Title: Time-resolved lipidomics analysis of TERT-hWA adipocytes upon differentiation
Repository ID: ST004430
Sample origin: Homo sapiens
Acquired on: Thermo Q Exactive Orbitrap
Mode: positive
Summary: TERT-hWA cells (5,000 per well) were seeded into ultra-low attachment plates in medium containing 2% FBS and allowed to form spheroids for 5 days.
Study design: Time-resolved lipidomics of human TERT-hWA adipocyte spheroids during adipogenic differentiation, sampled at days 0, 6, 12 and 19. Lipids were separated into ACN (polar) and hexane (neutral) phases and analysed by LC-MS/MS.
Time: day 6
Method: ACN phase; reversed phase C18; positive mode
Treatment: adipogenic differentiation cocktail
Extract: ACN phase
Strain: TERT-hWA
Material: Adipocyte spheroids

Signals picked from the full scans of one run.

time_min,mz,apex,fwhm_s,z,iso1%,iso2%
29.37,497.3981,6.8e4,180,-,-,-
29.37,646.4601,6.3e4,77,-,-,-
29.37,278.1601,5.4e4,21,-,-,-
29.41,362.2166,1.2e5,663,-,-,-
29.41,478.1788,9.6e4,804,-,-,-
29.41,288.2254,9.1e4,504,-,-,-
29.41,322.2957,5.3e4,37,-,-,-
29.41,659.5143,5.1e4,21,-,-,-
29.45,470.8124,6.6e4,697,-,-,-
29.45,555.1773,5.4e4,37,-,-,-
29.50,326.2543,6.4e4,626,-,-,-
29.54,300.1809,6.5e4,135,-,-,-
29.54,291.1568,5.6e4,42,-,-,-
29.54,563.8223,5.2e4,48,-,-,-
29.59,327.1784,1.1e5,753,-,-,-
29.59,462.1471,8.4e4,167,-,-,-
29.59,538.1641,7.1e4,528,-,-,-
29.59,327.3819,6.2e4,130,-,-,-
29.59,292.1757,5.0e4,48,-,-,-
29.63,351.1782,7.1e4,117,-,-,-
29.63,344.0350,6.6e4,90,-,-,-
29.63,364.1753,6.4e4,29,-,-,-
29.63,334.2950,5.0e4,24,-,-,-
29.67,284.3314,5.3e4,26,-,-,-
29.67,325.2925,5.2e4,13,-,-,-
29.72,300.2169,5.6e4,32,-,-,-
29.72,477.9059,4.8e4,50,-,-,-
29.72,306.2638,4.5e4,21,-,-,-
29.76,251.1263,1.4e5,790,-,-,-
29.76,305.2525,1.3e5,456,-,-,-
29.76,479.3934,1.1e5,488,-,-,-
29.76,309.2838,7.1e4,300,-,-,-
29.76,272.2587,5.9e4,16,-,-,-
29.81,315.2533,1.6e5,753,-,-,-
29.81,409.3725,8.5e4,814,-,-,-
29.81,257.0998,8.3e4,769,-,-,-
29.81,493.8944,6.1e4,66,-,-,-
29.81,684.8039,5.7e4,16,-,-,-
29.81,341.2669,5.0e4,21,-,-,-
29.85,429.3194,5.5e4,50,-,-,-
29.90,352.3061,1.4e5,1033,-,-,-
29.90,464.2934,8.3e4,512,-,-,-
29.90,372.0663,5.7e4,24,-,-,-
29.94,497.4249,9.1e4,870,-,-,-
29.94,477.3331,5.9e4,122,-,-,-
29.94,287.1475,4.7e4,21,-,-,-
29.98,283.1902,8.2e4,846,-,-,-
30.03,332.0058,9.8e4,626,-,-,-
30.03,357.9193,8.1e4,392,-,-,-
30.03,252.0506,7.3e4,297,-,-,-
30.03,400.8847,6.9e4,294,-,-,-
30.03,388.8594,6.8e4,85,-,-,-
30.03,588.5529,5.9e4,111,-,-,-
30.03,322.2955,5.8e4,21,-,-,-
30.03,365.3457,5.1e4,19,-,-,-
30.07,284.2222,5.5e4,21,-,-,-
30.07,290.9525,5.3e4,45,-,-,-
30.07,371.8849,5.1e4,13,-,-,-
30.12,353.1940,6.6e4,175,-,-,-
30.12,279.1941,6.2e4,32,-,-,-
30.12,339.1783,6.1e4,459,-,-,-
30.12,263.1630,5.3e4,34,-,-,-
30.12,323.1822,5.1e4,21,-,-,-
30.12,291.8716,4.9e4,19,-,-,-
30.16,317.3053,9.4e4,735,-,-,-
30.16,456.2303,7.0e4,233,-,-,-
30.20,293.1730,1.4e5,908,-,-,-
30.20,304.1758,1.3e5,721,-,-,-
30.20,465.3775,8.2e4,681,-,-,-
30.20,268.1991,6.0e4,40,-,-,-
30.20,628.1935,5.9e4,45,-,-,-
30.20,389.1123,5.7e4,191,-,-,-
30.29,628.5001,1.1e5,809,-,-,-
30.29,256.1758,1.1e5,732,-,-,-
30.29,397.1840,9.8e4,628,-,-,-
30.29,286.1652,6.0e4,48,-,-,-
30.29,281.0998,5.4e4,26,-,-,-
30.34,325.1994,9.4e4,814,-,-,-
30.34,400.8279,7.6e4,247,-,-,-
30.34,468.8728,5.7e4,26,-,-,-
30.34,300.2170,5.1e4,24,-,-,-
30.38,286.9075,1.3e5,1036,-,-,-
30.38,285.1692,9.0e4,562,-,-,-
30.38,258.1704,7.2e4,983,-,-,-
30.38,304.2123,5.5e4,34,-,-,-
30.43,369.8881,1.5e5,948,-,-,-
30.43,536.8035,6.4e4,111,-,-,-
30.43,688.5214,6.2e4,40,-,-,-
30.47,394.3015,1.0e5,1071,-,-,-
30.47,585.4496,8.0e4,19,-,-,-
30.47,468.8155,7.6e4,695,-,-,-
30.47,672.5261,6.3e4,276,-,-,-
30.47,402.3581,5.7e4,29,-,-,-
30.47,285.2060,4.6e4,11,-,-,-
30.51,395.3565,1.4e5,1006,-,-,-
30.51,265.1801,1.2e5,620,-,-,-
30.51,289.1776,6.5e4,109,-,-,-
30.51,362.2274,5.0e4,11,-,-,-
30.56,563.8221,6.0e4,71,-,-,-
30.56,439.8723,5.9e4,66,-,-,-
30.56,279.1940,5.9e4,125,-,-,-
30.56,476.4189,5.7e4,21,-,-,-
30.56,257.2113,5.4e4,53,-,-,-
30.56,286.2743,4.6e4,24,-,-,-
30.60,301.1636,6.7e4,443,-,-,-
30.60,374.0632,6.1e4,19,-,-,-
30.65,253.1050,7.9e4,400,-,-,-
30.65,355.1732,6.9e4,374,-,-,-
30.65,336.2382,6.0e4,32,-,-,-
30.65,538.8004,5.6e4,140,-,-,-
30.65,291.8715,4.8e4,24,-,-,-
30.69,308.9405,1.3e5,336,-,-,-
30.69,477.3333,4.9e4,24,-,-,-
30.73,290.9525,5.5e4,13,-,-,-
30.78,388.2546,7.8e4,854,-,-,-
30.78,497.3979,7.3e4,117,-,-,-
30.78,305.1721,6.9e4,53,-,-,-
30.82,332.2066,1.4e5,689,-,-,-
30.82,573.8509,1.2e5,1261,-,-,-
30.82,376.2334,9.3e4,703,-,-,-
30.82,628.1938,5.8e4,82,-,-,-
30.87,498.4006,6.4e4,175,-,-,-
30.87,269.0745,5.6e4,21,-,-,-
30.87,762.8222,5.2e4,16,-,-,-
30.91,405.2638,5.7e4,98,-,-,-
30.95,344.8661,1.3e5,1038,-,-,-
30.95,306.9434,1.2e5,397,-,-,-
30.95,344.2279,1.2e5,1046,-,-,-
30.95,385.2353,1.0e5,998,-,-,-
31.00,327.3819,6.9e4,29,-,-,-
31.00,468.8726,6.6e4,48,-,-,-
31.00,307.1519,5.1e4,16,-,-,-
31.04,325.1627,1.3e5,793,-,-,-
31.04,285.9648,1.1e5,432,-,-,-
31.04,299.2583,8.6e4,921,-,-,-
31.04,555.4664,7.5e4,254,-,-,-
31.04,555.1772,6.5e4,98,-,-,-
31.04,563.3707,6.1e4,101,-,-,-
31.04,586.4533,4.5e4,24,-,-,-
31.09,334.3316,4.9e4,34,-,-,-
31.09,567.8923,4.6e4,26,-,-,-
31.13,534.8633,1.5e5,464,-,-,-
31.13,352.9834,1.0e5,716,-,-,-
31.13,268.1991,6.5e4,42,-,-,-
31.13,284.3313,5.8e4,58,-,-,-
31.13,455.2259,5.3e4,26,-,-,-
31.18,316.2120,6.5e4,79,-,-,-
31.18,349.2370,5.9e4,26,-,-,-
31.18,493.8946,5.0e4,29,-,-,-
31.22,295.2269,1.1e5,724,-,-,-
31.22,641.8382,1.0e5,241,-,-,-
31.22,381.1889,1.0e5,620,-,-,-
31.22,298.2458,8.3e4,697,-,-,-
31.22,378.9007,5.9e4,37,-,-,-
31.22,269.0745,5.3e4,40,-,-,-
31.22,344.2066,4.5e4,24,-,-,-
31.26,369.1889,1.2e5,698,-,-,-
31.26,383.1687,8.5e4,774,-,-,-
31.26,402.3581,6.0e4,37,-,-,-
31.26,429.3194,5.6e4,16,-,-,-
31.26,336.2383,5.5e4,32,-,-,-
31.26,421.8890,4.9e4,34,-,-,-
31.35,571.4618,1.1e5,801,-,-,-
31.35,343.1732,9.6e4,692,-,-,-
31.35,278.1317,8.9e4,796,-,-,-
31.35,478.9271,6.5e4,125,-,-,-
31.35,556.9441,5.9e4,74,-,-,-
31.35,646.4599,5.5e4,37,-,-,-
31.35,311.2946,5.0e4,19,-,-,-
31.40,351.1782,7.5e4,164,-,-,-
31.40,538.1461,6.0e4,178,-,-,-
31.40,319.2845,5.4e4,40,-,-,-
31.40,688.5217,5.1e4,24,-,-,-
31.44,276.8787,8.9e4,695,-,-,-
31.44,286.1651,6.4e4,85,-,-,-
31.44,344.0351,5.7e4,50,-,-,-
31.48,352.2481,1.4e5,610,-,-,-
31.48,380.2798,1.4e5,642,-,-,-
31.48,265.1421,1.0e5,594,-,-,-
31.48,385.1542,1.0e5,996,-,-,-
31.48,305.2454,7.3e4,122,-,-,-
31.48,601.4719,6.1e4,85,-,-,-
31.48,360.2016,4.9e4,34,-,-,-
31.53,455.3139,7.7e4,1191,-,-,-
31.53,538.1640,6.7e4,90,-,-,-
31.53,353.1939,6.7e4,88,-,-,-
31.53,252.0506,6.0e4,50,-,-,-
31.53,430.1257,4.9e4,21,-,-,-
31.57,787.8416,5.9e4,69,-,-,-
31.57,305.1720,5.9e4,48,-,-,-
31.57,353.2301,5.7e4,130,-,-,-
31.62,380.2283,7.5e4,167,-,-,-
31.62,367.2100,6.8e4,122,-,-,-
31.62,291.1568,6.1e4,148,-,-,-
31.62,387.1361,5.4e4,42,-,-,-
31.66,261.1101,1.5e5,1180,-,-,-
31.66,274.8816,1.4e5,743,-,-,-
31.66,293.1363,8.2e4,652,-,-,-
31.66,531.4779,7.3e4,53,-,-,-
31.66,328.2484,5.6e4,82,-,-,-
31.71,271.1532,1.1e5,870,-,-,-
31.71,317.1361,9.1e4,761,-,-,-
31.71,456.8474,6.0e4,50,-,-,-
31.71,381.3410,5.8e4,69,-,-,-
31.71,372.0662,5.7e4,122,-,-,-
31.75,614.8194,1.5e5,225,-,-,-
31.75,274.1650,1.4e5,790,-,-,-
31.75,670.8379,8.1e4,236,-,-,-
31.75,761.2211,6.8e4,132,-,-,-
31.75,536.8032,6.1e4,24,-,-,-
31.79,391.1076,1.2e5,993,-,-,-
31.79,337.1625,7.2e4,567,-,-,-
31.79,283.1755,6.7e4,551,-,-,-
31.79,357.2036,5.4e4,19,-,-,-
31.84,268.1756,8.1e4,809,-,-,-
31.88,276.1446,5.9e4,95,-,-,-
31.93,267.1580,1.4e5,950,-,-,-
31.93,339.1418,1.3e5,785,-,-,-
31.93,326.2689,1.0e5,666,-,-,-
31.93,337.2350,9.5e4,969,-,-,-
31.93,297.2055,6.1e4,64,-,-,-
31.93,341.2671,5.6e4,72,-,-,-
31.93,257.2114,5.1e4,37,-,-,-
31.97,385.1840,1.3e5,716,-,-,-
31.97,297.1688,9.5e4,804,-,-,-
31.97,560.5214,6.1e4,66,-,-,-
31.97,290.9524,6.0e4,29,-,-,-
32.02,557.4459,8.6e4,541,-,-,-
32.02,280.1756,7.2e4,27,-,-,-
32.02,425.9069,7.1e4,400,-,-,-
32.02,493.8945,5.9e4,19,-,-,-
32.02,334.2951,5.4e4,29,-,-,-
32.06,567.3218,1.4e5,961,-,-,-
32.06,400.2335,9.8e4,705,-,-,-
32.06,886.7674,6.2e4,48,-,-,-
32.10,616.8163,9.1e4,273,-,-,-
32.10,341.1945,8.4e4,700,-,-,-
32.10,271.1896,8.3e4,908,-,-,-
32.10,316.2121,5.9e4,37,-,-,-
32.15,284.9935,1.3e5,636,-,-,-
32.15,253.1419,1.3e5,751,-,-,-
32.15,399.2499,7.3e4,1012,-,-,-
32.15,441.2106,6.6e4,289,-,-,-
32.15,330.2639,5.9e4,45,-,-,-
32.15,585.4496,5.7e4,56,-,-,-
32.15,560.4234,4.8e4,11,-,-,-
32.19,480.8413,1.4e5,1266,-,-,-
32.19,367.1731,1.1e5,806,-,-,-
32.19,251.1634,1.1e5,804,-,-,-
32.19,750.7941,1.0e5,193,-,-,-
32.19,321.2405,7.8e4,567,-,-,-
32.19,462.1470,7.0e4,135,-,-,-
32.19,346.0320,5.6e4,45,-,-,-
32.19,307.1519,5.4e4,19,-,-,-
32.24,300.2021,1.6e5,1033,-,-,-
32.24,283.1523,1.4e5,671,-,-,-
32.24,283.1155,1.2e5,628,-,-,-
32.24,333.3001,1.2e5,865,-,-,-
32.24,305.2454,7.7e4,29,-,-,-
32.24,456.2302,6.4e4,74,-,-,-
32.24,387.1358,5.8e4,19,-,-,-
32.24,407.2794,5.6e4,16,-,-,-
32.24,536.8032,5.3e4,19,-,-,-
32.28,420.9686,1.2e5,188,-,-,-
32.28,309.1677,8.9e4,905,-,-,-
32.28,365.1936,6.6e4,45,-,-,-
32.28,439.8723,5.9e4,61,-,-,-
32.28,276.2173,5.7e4,32,-,-,-
32.28,287.1474,4.7e4,19,-,-,-
32.32,483.4093,1.6e5,969,-,-,-
32.32,469.3935,1.1e5,782,-,-,-
32.32,335.1748,9.0e4,822,-,-,-
32.32,341.9300,7.9e4,437,-,-,-
32.32,300.1808,6.9e4,51,-,-,-
32.32,818.7811,6.9e4,109,-,-,-
32.32,774.2735,6.3e4,88,-,-,-
32.32,421.8888,6.2e4,37,-,-,-
32.32,353.2300,5.6e4,32,-,-,-
32.32,336.2380,5.1e4,13,-,-,-
32.32,489.8765,5.1e4,53,-,-,-
32.37,368.2924,8.7e4,631,-,-,-
32.37,265.1049,7.4e4,623,-,-,-
32.37,258.1703,7.0e4,66,-,-,-
32.37,352.2339,6.5e4,72,-,-,-
32.37,752.7911,6.4e4,111,-,-,-
32.37,588.5529,6.2e4,69,-,-,-
32.37,272.2587,5.8e4,159,-,-,-
32.37,276.2617,5.2e4,29,-,-,-
32.37,297.2057,4.8e4,13,-,-,-
32.41,505.8635,1.4e5,278,-,-,-
32.41,429.2616,1.3e5,1052,-,-,-
32.41,295.1518,1.3e5,796,-,-,-
32.41,602.8506,1.2e5,289,-,-,-
32.41,442.3019,1.1e5,953,-,-,-
32.41,349.2372,6.4e4,53,-,-,-
32.41,300.1137,6.3e4,151,-,-,-
32.41,468.8725,5.6e4,56,-,-,-
32.41,555.1771,5.3e4,29,-,-,-
32.46,255.1211,9.1e4,793,-,-,-
32.46,709.8256,7.9e4,196,-,-,-
32.46,777.8115,7.1e4,19,-,-,-
32.46,357.2038,6.7e4,19,-,-,-
32.50,684.8040,8.7e4,151,-,-,-
32.50,738.8256,6.7e4,74,-,-,-
32.55,488.9562,1.1e5,201,-,-,-
32.55,283.1754,8.1e4,32,-,-,-
32.59,694.8327,1.6e5,53,-,-,-
32.59,787.8404,1.5e5,19,-,-,-
32.59,680.8669,1.5e5,80,-,-,-
32.59,457.2776,1.5e5,40,-,-,-
32.59,313.2355,1.5e5,114,-,-,-
32.59,311.2561,1.4e5,1137,-,-,-
32.59,748.8545,1.4e5,19,-,-,-
32.59,1032.7718,1.4e5,11,-,-,-
32.59,277.9104,1.4e5,19,-,-,-
32.59,355.2817,1.3e5,50,-,-,-
32.59,399.3086,1.3e5,106,-,-,-
32.59,830.8083,1.2e5,16,-,-,-
32.59,816.8423,1.1e5,21,-,-,-
32.59,855.8274,9.5e4,21,-,-,-
32.59,556.9441,9.0e4,59,-,-,-
32.59,884.8299,8.1e4,19,-,-,-
32.59,952.8188,8.0e4,16,-,-,-
32.59,385.2928,7.5e4,13,-,-,-
32.59,966.7844,7.2e4,16,-,-,-
32.59,402.3582,6.9e4,11,-,-,-
32.59,283.9731,6.8e4,29,-,-,-
32.59,432.2812,5.6e4,19,-,-,-
32.59,287.1472,4.6e4,22,-,-,-
32.64,969.7977,1.6e5,8,-,-,-
32.64,284.3314,1.5e5,16,-,-,-
32.64,443.3347,1.3e5,32,-,-,-
32.64,315.1782,1.3e5,32,-,-,-
32.64,413.8852,1.2e5,11,-,-,-
32.64,676.8578,1.2e5,11,-,-,-
32.64,881.3242,1.1e5,11,-,-,-
32.64,1071.7789,1.1e5,8,-,-,-
32.64,259.1526,9.2e4,828,-,-,-
32.64,270.9779,9.1e4,11,-,-,-
32.64,331.2097,8.5e4,11,-,-,-
32.64,481.8732,8.4e4,11,-,-,-
32.64,549.8606,8.2e4,14,-,-,-
32.64,334.2226,7.7e4,22,-,-,-
32.64,269.0745,7.7e4,64,-,-,-
32.64,301.1626,7.3e4,13,-,-,-
32.64,1017.3000,6.8e4,11,-,-,-
32.64,305.1578,5.2e4,11,-,-,-
32.68,846.8268,1.5e5,14,-,-,-
32.68,807.8219,1.5e5,14,-,-,-
32.68,948.8077,1.4e5,11,-,-,-
32.68,990.7889,1.3e5,11,-,-,-
32.68,977.7912,1.3e5,11,-,-,-
32.68,1043.3048,1.2e5,11,-,-,-
32.68,358.2507,1.2e5,14,-,-,-
32.68,264.9286,1.1e5,11,-,-,-
32.68,346.0096,1.0e5,11,-,-,-
32.68,1058.7768,9.3e4,11,-,-,-
32.68,1126.7636,8.7e4,11,-,-,-
32.68,1011.7841,8.5e4,11,-,-,-
32.68,359.2050,8.2e4,16,-,-,-
32.68,671.8479,8.0e4,14,-,-,-
32.68,1152.7712,7.2e4,11,-,-,-
32.68,604.8666,7.0e4,11,-,-,-
32.68,1045.7778,6.9e4,11,-,-,-
32.68,399.1783,5.7e4,11,-,-,-
32.72,276.1920,1.1e5,11,-,-,-
32.72,252.1445,7.9e4,11,-,-,-
32.82,314.0979,4.0e4,14,-,-,-
32.82,252.1600,3.5e4,36,-,-,-
32.86,578.8458,6.7e4,16,-,-,-
32.86,510.8581,6.7e4,16,-,-,-
32.86,646.8328,5.0e4,16,-,-,-
32.86,714.8210,4.4e4,14,-,-,-
32.86,782.8093,3.9e4,11,-,-,-
32.86,308.8908,3.7e4,19,-,-,-
32.86,850.7974,3.5e4,11,-,-,-
32.86,512.8534,3.0e4,16,-,-,-
32.86,580.8408,2.4e4,13,-,-,-
32.91,442.8705,9.2e4,16,-,-,-
32.91,306.8953,8.9e4,22,-,-,-
32.91,374.8828,6.8e4,22,-,-,-
32.91,376.8781,2.8e4,19,-,-,-
32.91,266.1016,2.6e4,27,-,-,-
32.91,656.8078,2.4e4,24,-,-,-
32.91,545.8972,1.8e4,16,-,-,-
32.91,834.7660,1.7e4,16,-,-,-
32.91,832.8223,1.5e4,13,-,-,-
32.91,613.8844,1.5e4,11,-,-,-
32.95,696.8471,2.3e4,22,-,-,-
32.95,439.8733,2.2e4,16,-,-,-
32.95,576.8459,2.1e4,27,-,-,-
32.95,850.7524,2.1e4,16,-,-,-
32.95,766.7797,2.1e4,16,-,-,-
32.95,652.7902,2.1e4,16,-,-,-
32.95,507.8613,1.9e4,14,-,-,-
32.95,822.8007,1.9e4,16,-,-,-
32.95,437.8754,1.7e4,19,-,-,-
32.95,644.8337,1.7e4,16,-,-,-
32.95,341.9339,1.5e4,25,-,-,-
32.95,764.8342,1.5e4,16,-,-,-
